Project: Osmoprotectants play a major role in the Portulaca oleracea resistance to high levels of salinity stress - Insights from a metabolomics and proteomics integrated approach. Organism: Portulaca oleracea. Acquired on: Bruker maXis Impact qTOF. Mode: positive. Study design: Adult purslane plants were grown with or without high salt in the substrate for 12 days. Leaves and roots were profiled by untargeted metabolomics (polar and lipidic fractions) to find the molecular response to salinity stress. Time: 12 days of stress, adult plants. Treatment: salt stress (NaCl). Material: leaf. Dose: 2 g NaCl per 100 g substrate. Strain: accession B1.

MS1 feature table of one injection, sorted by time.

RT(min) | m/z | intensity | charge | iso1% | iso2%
0.08 | 311.237 | 2.1e3 | - | - | -
0.08 | 447.455 | 2.1e3 | - | - | -
0.08 | 543.514 | 2.0e3 | - | - | -
0.08 | 967.065 | 1.9e3 | - | - | -
0.08 | 386.348 | 1.9e3 | - | - | -
0.08 | 1130.038 | 1.8e3 | - | - | -
0.08 | 339.326 | 1.8e3 | - | - | -
0.08 | 473.435 | 1.8e3 | - | - | -
0.08 | 372.331 | 1.8e3 | - | - | -
0.08 | 393.372 | 1.7e3 | - | - | -
0.08 | 400.363 | 1.7e3 | - | - | -
0.08 | 358.317 | 1.7e3 | - | - | -
0.08 | 1574.977 | 1.7e3 | - | - | -
0.08 | 613.592 | 1.7e3 | - | - | -
0.08 | 810.753 | 1.6e3 | - | - | -
0.08 | 325.252 | 1.5e3 | - | - | -
0.08 | 380.396 | 1.5e3 | - | - | -
0.08 | 948.023 | 1.4e3 | - | - | -
0.08 | 655.639 | 1.3e3 | - | - | -
0.08 | 748.038 | 1.3e3 | - | - | -
0.08 | 537.531 | 1.3e3 | - | - | -
0.08 | 782.721 | 1.2e3 | - | - | -
0.08 | 565.565 | 1.2e3 | - | - | -
0.08 | 511.472 | 1.1e3 | - | - | -
0.08 | 935.640 | 9.1e2 | - | - | -
0.09 | 308.032 | 2.3e3 | - | - | -
0.09 | 1310.977 | 2.3e3 | - | - | -
0.09 | 498.327 | 2.3e3 | - | - | -
0.09 | 634.452 | 2.2e3 | - | - | -
0.09 | 340.284 | 2.2e3 | - | - | -
0.09 | 296.216 | 2.1e3 | - | - | -
0.09 | 371.227 | 2.1e3 | - | - | -
0.09 | 916.743 | 2.0e3 | - | - | -
0.09 | 960.770 | 2.0e3 | - | - | -
0.09 | 586.378 | 2.0e3 | - | - | -
0.09 | 319.202 | 1.9e3 | - | - | -
0.09 | 536.613 | 1.8e3 | - | - | -
0.09 | 958.753 | 1.7e3 | - | - | -
0.09 | 1057.982 | 1.7e3 | - | - | -
0.09 | 1002.780 | 1.6e3 | - | - | -
0.09 | 326.305 | 1.6e3 | - | - | -
0.09 | 508.581 | 1.6e3 | - | - | -
0.09 | 914.728 | 1.6e3 | - | - | -
0.09 | 782.561 | 1.5e3 | - | - | -
0.09 | 382.368 | 1.4e3 | - | - | -
0.09 | 328.209 | 1.3e3 | - | - | -
0.09 | 526.430 | 1.1e3 | - | - | -
0.09 | 476.307 | 9.6e2 | - | - | -
0.09 | 438.378 | 8.5e2 | - | - | -
0.09 | 1311.920 | 8.4e2 | - | - | -
0.09 | 300.289 | 2.2e3 | - | - | -
0.09 | 458.347 | 2.0e3 | - | - | -
0.09 | 364.311 | 1.9e3 | - | - | -
0.09 | 306.251 | 1.8e3 | - | - | -
0.09 | 678.479 | 1.8e3 | - | - | -
0.09 | 354.336 | 1.4e3 | - | - | -
0.09 | 466.535 | 1.2e3 | - | - | -
0.09 | 298.201 | 1.1e3 | - | - | -
0.09 | 326.378 | 9.6e2 | - | - | -
0.10 | 1558.955 | 1.7e3 | - | - | -
0.10 | 352.211 | 1.6e3 | - | - | -
0.10 | 557.530 | 1.5e3 | - | - | -
0.10 | 375.002 | 1.5e3 | - | - | -
0.10 | 612.644 | 1.3e3 | - | - | -
0.11 | 417.408 | 2.0e3 | - | - | -
0.11 | 628.376 | 1.5e3 | - | - | -
0.11 | 934.639 | 1.3e3 | - | - | -
0.11 | 527.406 | 1.2e3 | - | - | -
0.11 | 443.424 | 1.1e3 | - | - | -
0.12 | 296.189 | 2.2e3 | - | - | -
0.12 | 829.034 | 1.2e3 | - | - | -
0.14 | 424.896 | 1.4e3 | - | - | -
0.16 | 722.513 | 1.0e3 | - | - | -
0.16 | 943.988 | 8.8e2 | - | - | -
0.16 | 317.116 | 8.5e2 | - | - | -
0.17 | 438.378 | 8.6e2 | - | - | -
0.17 | 752.035 | 8.3e2 | - | - | -
0.19 | 424.364 | 8.0e2 | - | - | -
0.19 | 473.828 | 8.0e2 | - | - | -
0.22 | 453.783 | 8.6e2 | - | - | -
0.23 | 954.681 | 8.0e2 | 2 | 88 | -
0.24 | 300.896 | 1.2e3 | - | - | -
0.24 | 306.141 | 9.0e2 | - | - | -
0.25 | 378.900 | 8.8e2 | - | - | -
0.27 | 489.806 | 1.0e3 | - | - | -
0.28 | 471.795 | 1.3e3 | - | - | -
0.29 | 372.884 | 9.2e2 | - | - | -
0.30 | 372.319 | 1.1e3 | - | - | -
0.30 | 359.315 | 9.2e2 | - | - | -
0.31 | 964.806 | 9.3e2 | - | - | -
0.32 | 362.926 | 1.8e3 | - | - | -
0.32 | 356.908 | 1.6e3 | - | - | -
0.33 | 353.267 | 9.2e2 | - | - | -
0.34 | 509.848 | 1.0e3 | - | - | -
0.34 | 722.513 | 8.9e2 | - | - | -
0.34 | 297.878 | 1.5e3 | - | - | -
0.35 | 983.702 | 8.7e2 | - | - | -
0.36 | 440.872 | 8.2e2 | - | - | -
0.37 | 838.597 | 9.0e2 | - | - | -
0.38 | 431.242 | 8.8e2 | - | - | -
0.38 | 438.379 | 8.8e2 | - | - | -
0.39 | 491.837 | 1.5e3 | - | - | -
0.39 | 490.859 | 1.3e3 | - | - | -
0.39 | 299.161 | 8.8e2 | - | - | -
0.39 | 339.345 | 9.4e2 | - | - | -
0.39 | 327.078 | 8.4e2 | - | - | -
0.40 | 924.013 | 9.2e2 | - | - | -
0.43 | 838.599 | 8.5e2 | - | - | -
0.45 | 498.829 | 8.1e2 | - | - | -
0.45 | 359.315 | 8.0e2 | - | - | -
0.47 | 300.899 | 8.2e2 | - | - | -
0.47 | 321.315 | 8.0e2 | - | - | -
0.48 | 304.895 | 1.9e3 | - | - | -
0.49 | 378.900 | 8.6e2 | - | - | -
0.49 | 495.832 | 9.3e2 | - | - | -
0.51 | 310.912 | 2.0e3 | - | - | -
0.51 | 751.534 | 1.0e3 | - | - | -
0.52 | 470.332 | 1.1e3 | - | - | -
0.52 | 339.346 | 1.1e3 | - | - | -
0.52 | 681.494 | 1.0e3 | - | - | -
0.54 | 307.299 | 1.1e3 | - | - | -
0.55 | 353.267 | 9.1e2 | - | - | -
0.57 | 372.884 | 1.2e3 | - | - | -
0.58 | 809.577 | 1.2e3 | - | - | -
0.59 | 492.837 | 1.2e3 | - | - | -
0.59 | 570.385 | 1.2e3 | - | - | -
0.59 | 331.923 | 1.0e3 | - | - | -
0.59 | 299.873 | 9.6e2 | - | - | -
0.59 | 681.497 | 8.4e2 | - | - | -
0.59 | 838.600 | 8.2e2 | - | - | -
0.60 | 284.957 | 1.9e3 | - | - | -
0.60 | 468.389 | 9.8e2 | - | - | -
0.61 | 300.932 | 9.3e2 | - | - | -
0.61 | 330.174 | 8.6e2 | - | - | -
0.63 | 393.296 | 1.3e3 | - | - | -
0.63 | 360.323 | 9.4e2 | - | - | -
0.65 | 486.305 | 1.2e3 | - | - | -
0.65 | 406.329 | 8.9e2 | - | - | -
0.66 | 473.830 | 9.6e2 | - | - | -
0.68 | 725.562 | 1.3e3 | - | - | -
0.68 | 720.191 | 9.0e2 | - | - | -
0.68 | 604.834 | 9.6e2 | - | - | -
0.70 | 809.576 | 8.8e2 | - | - | -
0.71 | 954.685 | 8.4e2 | - | - | -
0.73 | 345.141 | 9.1e2 | - | - | -
0.73 | 293.284 | 9.0e2 | - | - | -
0.73 | 438.378 | 8.9e2 | - | - | -
0.74 | 308.194 | 9.2e2 | - | - | -
0.76 | 461.363 | 8.5e2 | - | - | -
0.77 | 620.809 | 9.8e2 | - | - | -
0.78 | 441.297 | 1.4e3 | - | - | -
0.78 | 339.345 | 1.2e3 | - | - | -
0.78 | 440.870 | 8.2e2 | - | - | -
0.78 | 457.261 | 1.7e3 | - | - | -
0.78 | 482.404 | 1.2e3 | - | - | -
0.80 | 306.142 | 1.1e3 | - | - | -
0.80 | 700.841 | 9.8e2 | - | - | -
0.80 | 306.894 | 9.6e2 | - | - | -
0.80 | 290.184 | 8.3e2 | - | - | -
0.81 | 486.307 | 9.1e2 | - | - | -
0.82 | 299.873 | 9.0e2 | - | - | -
0.83 | 327.008 | 1.5e3 | - | - | -
0.84 | 471.795 | 1.4e3 | - | - | -
0.84 | 489.806 | 1.2e3 | - | - | -
0.84 | 570.384 | 1.2e3 | - | - | -
0.84 | 809.576 | 9.4e2 | - | - | -
0.84 | 295.921 | 8.8e2 | - | - | -
0.85 | 485.302 | 2.2e3 | - | - | -
0.86 | 353.266 | 9.2e2 | - | - | -
0.86 | 897.140 | 8.2e2 | - | - | -
0.86 | 751.535 | 8.1e2 | - | - | -
0.87 | 491.838 | 1.8e3 | - | - | -
0.88 | 842.248 | 1.2e3 | - | - | -
0.88 | 778.229 | 9.6e2 | - | - | -
0.88 | 739.536 | 8.3e2 | - | - | -
0.89 | 1006.312 | 9.5e2 | 2 | 121 | -
0.90 | 1003.314 | 1.5e3 | - | - | -
0.90 | 1003.063 | 1.1e3 | 2 | 127 | -
0.90 | 681.160 | 9.0e2 | - | - | -
0.91 | 495.832 | 1.4e3 | - | - | -
0.91 | 870.434 | 1.3e3 | - | - | -
0.91 | 748.335 | 1.1e3 | - | - | -
0.91 | 852.433 | 9.8e2 | 1 | 67 | -
0.92 | 477.822 | 1.7e3 | - | - | -
0.92 | 1006.567 | 1.4e3 | 2 | 78 | -
0.92 | 641.218 | 1.2e3 | - | - | -
0.92 | 758.278 | 1.1e3 | - | - | -
0.92 | 889.394 | 8.3e2 | - | - | -
0.93 | 714.326 | 1.8e3 | - | - | -
0.93 | 714.496 | 1.6e3 | - | - | -
0.93 | 353.065 | 1.5e3 | - | - | -
0.93 | 473.827 | 1.5e3 | - | - | -
0.93 | 643.236 | 1.3e3 | - | - | -
0.93 | 467.874 | 1.2e3 | - | - | -
0.93 | 350.116 | 1.1e3 | - | - | -
0.93 | 492.839 | 9.7e2 | 3 | 105 | -
0.93 | 694.288 | 9.7e2 | - | - | -
0.93 | 724.376 | 1.9e3 | - | - | -
0.93 | 337.091 | 1.6e3 | - | - | -
0.93 | 517.224 | 1.6e3 | - | - | -
